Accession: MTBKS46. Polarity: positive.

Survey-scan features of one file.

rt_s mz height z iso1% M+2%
1190 202.078 1.1e6 - - -
1196 202.077 1.1e6 - - -
1202 145.557 1.3e6 - - -
1202 202.077 8.9e5 - - -
1212 220.039 7.2e6 - - -
1215 184.986 9.7e5 - - -
1218 201.008 3.3e6 - - -
1224 220.039 8.9e6 1 8 -
1224 219.019 1.2e6 - - -
1224 447.347 1.2e6 - - -
1224 141.959 9.3e5 - - -
1230 145.556 1.5e6 - - -
1230 419.316 1.4e6 - - -
1234 202.078 1.2e6 - - -
1240 145.557 1.4e6 - - -
1240 182.985 9.1e5 - - -
1240 184.985 8.7e5 - - -
1249 145.557 1.2e6 - - -
1256 145.557 1.2e6 - - -
1256 184.986 9.0e5 - - -
1256 218.023 8.5e5 - - -
1259 419.316 1.7e6 - - -
1262 220.039 7.6e6 - - -
1265 145.557 1.3e6 - - -
1265 219.019 1.0e6 - - -
1268 447.347 1.1e6 - - -
1274 141.958 1.0e6 - - -
1278 145.557 1.3e6 - - -
1281 419.316 1.5e6 - - -
1287 202.078 1.1e6 - - -
1290 220.039 6.8e6 - - -
1293 201.008 3.5e6 - - -
1293 145.557 1.3e6 - - -
1296 145.557 1.4e6 - - -
1300 145.556 1.3e6 - - -
1303 220.039 6.6e6 - - -
1303 201.008 3.4e6 - - -
1306 219.019 9.8e5 - - -
1309 447.347 1.1e6 - - -
1309 141.959 8.2e5 - - -
